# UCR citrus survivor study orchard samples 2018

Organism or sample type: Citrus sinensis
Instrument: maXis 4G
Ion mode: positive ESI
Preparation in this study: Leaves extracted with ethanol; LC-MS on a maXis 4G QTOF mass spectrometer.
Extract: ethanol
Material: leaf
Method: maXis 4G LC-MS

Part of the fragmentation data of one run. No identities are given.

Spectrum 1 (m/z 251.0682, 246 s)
strong (>30%): 251.068
medium (5-30%): 79.054 111.087 129.064 130.996 153.056 166.097 167.074 176.034 181.088 191.063 221.071 229.105 230.090 237.053 239.077
weak (<5%): 195.066 249.117

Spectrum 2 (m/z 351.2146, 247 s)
strong (>30%): 349.141 351.214
weak (<5%): 97.027 102.064 121.027 151.113 155.070 158.997 161.133 174.014 174.962 175.043 199.060 205.998 220.099 222.085 223.078 239.022 247.032 249.071 265.053 274.059 275.196 276.058 285.095 289.137 291.067 305.075 313.047 328.056 343.017 347.712 348.999 349.051 349.196 349.681

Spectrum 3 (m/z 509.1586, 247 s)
strong (>30%): 251.067 281.080
medium (5-30%): 165.093 252.074 269.081 282.082 283.086 299.089 507.223
weak (<5%): 138.058 163.156 251.314 253.094 259.093 266.077 271.122 273.065 300.093 341.150 363.941 367.054 401.117 408.180 506.220 507.303

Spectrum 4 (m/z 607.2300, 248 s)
strong (>30%): 349.143 351.214
medium (5-30%): 125.058 345.241 346.244 350.145 351.137 352.214 379.250 474.733 605.191
weak (<5%): 81.033 81.069 167.073 177.161 205.084 207.064 209.080 244.176 252.068 281.079 301.064 303.088 327.199 349.086 351.089 375.108 381.086 405.128 407.212 445.112 467.307 475.227 585.183 604.278 605.240

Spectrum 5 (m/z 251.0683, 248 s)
strong (>30%): 251.070
medium (5-30%): 95.083 131.071 168.106 171.015 188.022 195.067 204.076 232.175

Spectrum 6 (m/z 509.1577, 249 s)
strong (>30%): 251.068 281.079
medium (5-30%): 187.075 252.074 269.081 282.082 299.091 507.218 507.311
weak (<5%): 91.056 109.107 117.034 137.058 157.063 161.102 168.031 183.077 224.086 229.086 238.064 257.087 259.104 283.087 287.090 294.224 297.101 306.081 313.062 372.113 386.168 397.136 405.661 423.199 470.006 489.191 507.157

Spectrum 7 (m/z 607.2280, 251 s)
strong (>30%): 349.142
medium (5-30%): 125.059 207.064 346.245 350.145 351.213
weak (<5%): 81.030 134.062 137.061 153.069 161.059 233.121 239.071 251.094 273.108 281.072 297.120 299.089 301.074 305.245 335.133 343.155 345.244 351.150 351.173 353.095 381.092 382.202 385.092 386.096 404.169 408.120 455.331 475.232 603.335 604.213

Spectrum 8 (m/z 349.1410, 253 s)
strong (>30%): 349.143
medium (5-30%): 333.060 347.079
weak (<5%): 101.057 105.071 123.010 134.049 135.050 136.897 137.061 145.048 169.006 170.012 174.095 190.134 195.058 195.092 197.080 205.074 213.077 237.085 248.054 248.927 251.123 259.108 261.041 262.132 284.164 295.100 311.149 314.063 319.100 332.048 340.174 347.140 347.180

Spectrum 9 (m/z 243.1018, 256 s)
strong (>30%): 131.049 189.055 243.103
medium (5-30%): 115.054 117.073 132.052 159.044 161.059 173.058 175.037 180.175 187.041 190.056 201.056 203.070 213.055 226.180 227.056
weak (<5%): 97.098 126.877 133.068 153.963 181.075 181.153 182.186 183.074 184.095 189.007 196.085 198.187 200.079 211.076 215.071 219.081 225.077 229.058

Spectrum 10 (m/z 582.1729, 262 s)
strong (>30%): 324.085
medium (5-30%): 259.093 285.110 309.064 325.089 326.086 327.159 399.106
weak (<5%): 131.052 149.061 151.077 163.041 170.064 177.066 199.047 207.070 213.053 215.073 221.060 239.137 271.091 286.042 310.058 321.142 323.140 350.080 351.121 354.088 382.085 478.216 489.116 496.243 569.223 573.196 579.365 580.387

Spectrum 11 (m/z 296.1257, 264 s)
strong (>30%): 296.123
medium (5-30%): 83.086 107.084 111.082 168.044 175.040 179.139 216.123 220.062 231.104 232.101 234.096 236.030 257.083 264.066 273.075 277.205 282.091 286.078
weak (<5%): 79.053 135.103 144.080 147.048 149.132 165.068 187.036 201.054 213.041 239.120 241.194 256.055 256.076 265.044 279.231 284.967 286.035

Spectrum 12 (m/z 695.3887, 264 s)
strong (>30%): 207.066 355.177 695.386
medium (5-30%): 129.103 137.058 155.079 159.087 164.081 177.051 209.114 229.085 256.141 259.101 264.076 284.139 297.125 300.094 327.200 332.655 337.068 341.167 365.188 412.205 464.703 468.262 483.243 484.234 519.142 539.287 555.323 596.316 597.299 633.244 680.251 692.250 693.301

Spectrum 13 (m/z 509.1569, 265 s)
strong (>30%): 251.069 281.080
medium (5-30%): 265.086 269.073 272.054 280.144 282.082 299.092 340.183
weak (<5%): 131.084 155.071 161.058 165.058 182.043 218.095 223.146 230.123 251.042 252.071 259.119 270.133 286.069 291.097 292.144 300.088 325.131 339.182 339.229 342.212 370.183 399.250 410.160 430.413 487.024 489.211 493.205

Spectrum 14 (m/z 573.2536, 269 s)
strong (>30%): 125.059 243.174 345.242 349.142 573.245
medium (5-30%): 81.032 105.070 121.066 131.080 135.117 137.058 149.030 161.062 183.097 214.048 214.094 230.085 244.175 249.161 251.066 251.125 252.083 261.178 265.129 319.184 326.086 327.161 328.115 343.053 343.227 346.243 349.205 350.150 355.102 429.204 571.266

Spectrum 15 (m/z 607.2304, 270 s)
strong (>30%): 349.142
medium (5-30%): 303.091 345.237 346.249 350.144 351.152
weak (<5%): 81.030 125.057 151.039 167.071 175.034 175.121 243.172 244.140 245.080 251.072 259.096 273.078 281.084 282.070 323.255 325.114 339.152 347.248 352.152 353.233 362.129 363.263 387.230 425.313 507.097 599.897 604.199 605.144 605.274 607.234

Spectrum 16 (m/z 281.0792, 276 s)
strong (>30%): 281.080
medium (5-30%): 165.088 242.073
weak (<5%): 81.068 83.088 112.989 115.055 123.042 133.100 144.087 146.098 155.084 191.137 193.077 202.120 209.119 217.066 221.054 224.107 224.977 231.089 249.076 252.081 257.076 265.084 267.255 272.062 278.702 279.155

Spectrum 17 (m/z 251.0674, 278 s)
strong (>30%): 251.069
medium (5-30%): 92.951 95.083 113.058 133.107 135.064 155.026 176.153 187.100 193.121 196.065 209.114 218.116 232.139 249.135
weak (<5%): 97.099 121.067 166.089 193.074 235.209

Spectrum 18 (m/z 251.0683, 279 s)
strong (>30%): 251.068
medium (5-30%): 85.103 107.087 137.065 195.062 203.000 233.082
weak (<5%): 167.081 175.115 179.064 217.200 233.117 234.146 237.150

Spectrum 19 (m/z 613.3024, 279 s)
strong (>30%): 120.080 570.260 613.304
medium (5-30%): 86.095 112.111 144.082 146.095 167.119 172.080 177.052 195.081 208.108 236.107 243.117 259.183 265.083 266.128 270.111 285.161 286.156 287.115 288.117 354.090 355.173 386.131 417.187 418.186 500.223 501.224 571.263 572.270 585.304
weak (<5%): 121.082 188.145 353.146 528.218

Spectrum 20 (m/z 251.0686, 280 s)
strong (>30%): 195.064 251.071
medium (5-30%): 95.088 130.074 135.079 137.064 175.112 184.081 229.090 233.115 234.095

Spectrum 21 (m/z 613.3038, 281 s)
strong (>30%): 339.078 354.097 355.101 613.305
medium (5-30%): 161.058 167.121 177.112 191.088 195.065 201.036 209.081 259.135 259.175 275.076 287.111 287.137 296.119 339.136 346.110 349.143 350.139 353.138 359.096 383.181 391.109 417.120 418.179 451.721 452.223 511.249 521.256 535.739 570.253 571.250 580.322 611.245

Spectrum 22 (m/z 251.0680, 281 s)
strong (>30%): 251.068
medium (5-30%): 108.089 123.121 125.059 130.071 147.120 165.128 169.014 177.024 190.089 229.087 233.135
weak (<5%): 159.068 218.103

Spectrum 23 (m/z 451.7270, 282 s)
strong (>30%): 451.725
medium (5-30%): 345.667 437.726 438.236
weak (<5%): 155.061 214.172 224.089 225.080 225.107 229.086 235.107 249.049 272.059 272.132 275.097 289.119 293.129 301.030 304.152 305.160 315.146 315.667 316.171 335.742 336.212 342.169 352.673 353.172 367.200 381.191 381.696 388.194 395.206 402.210 438.733 439.024

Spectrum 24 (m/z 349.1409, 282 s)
strong (>30%): 194.116 349.142
medium (5-30%): 86.097 120.081 128.106 195.117
weak (<5%): 77.040 117.060 121.067 125.056 129.113 132.073 135.081 146.025 156.099 169.121 174.075 177.093 179.078 182.023 187.054 192.096 197.043 201.055 209.132 231.058 235.022 259.092 276.939 288.176 302.144 306.113 319.061 324.693 332.162 347.151

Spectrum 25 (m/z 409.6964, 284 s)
strong (>30%): 409.697
medium (5-30%): 130.065
weak (<5%): 131.069 170.059 254.135 259.127 281.097 323.140 324.664 330.662 331.168 331.674 338.163 339.157 344.164 345.168 345.671 347.171 360.181 360.683 367.191 374.178 374.681 387.188 395.699 396.200 400.688

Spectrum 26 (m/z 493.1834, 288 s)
strong (>30%): 493.187
medium (5-30%): 177.052 251.070 265.084 491.246
weak (<5%): 115.057 125.095 135.080 157.046 173.008 179.106 181.096 196.086 199.011 205.049 226.069 243.087 253.024 263.164 263.188 264.929 267.036 272.054 274.087 309.201 326.148 328.189 330.133 350.147 375.193 395.268 409.199 473.214 474.215 476.216 491.185

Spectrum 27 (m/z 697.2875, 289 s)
strong (>30%): 229.086 697.288
medium (5-30%): 120.081 134.095 146.060 175.041 206.082 230.090 281.165 293.126 294.132 325.155 474.206 653.303 654.310 679.289
weak (<5%): 118.066 131.046 134.059 162.093 178.088 180.104 187.039 201.052 207.113 212.106 213.056 231.099 265.135 279.119 279.148 297.160 310.128 369.157 475.205 655.306

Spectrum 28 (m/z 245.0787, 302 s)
strong (>30%): 189.055 190.058 245.081
medium (5-30%): 131.048 159.042 210.073 219.079 229.088 243.107
weak (<5%): 79.078 82.984 132.049 143.044 147.042 150.956 158.071 160.046 170.039 171.047 173.061 176.186 177.052 178.084 185.101 187.042 187.077 191.052 192.174 198.060 199.079 201.066 201.125 202.056 221.775 222.084 234.097

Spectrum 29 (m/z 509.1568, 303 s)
strong (>30%): 251.068 281.080
medium (5-30%): 205.051 252.068 265.083 281.140 282.082 283.094 299.088 509.157
weak (<5%): 121.028 177.089 181.090 185.119 191.069 213.051 230.018 234.104 238.084 261.103 262.176 269.078 272.052 280.066 280.133 300.086 327.158 359.174 368.177 395.657 399.117 401.143 401.672 410.181 423.205 460.183

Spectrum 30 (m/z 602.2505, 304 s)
strong (>30%): 602.250
medium (5-30%): 177.054 310.106 338.101 345.242 349.141
weak (<5%): 81.033 125.057 178.059 242.044 243.175 248.130 254.047 265.154 268.056 268.097 270.040 279.169 280.061 281.077 282.075 283.101 294.074 295.049 295.079 308.054 308.085 311.115 324.093 324.119 339.110 346.244 484.104 488.174 514.145 515.152
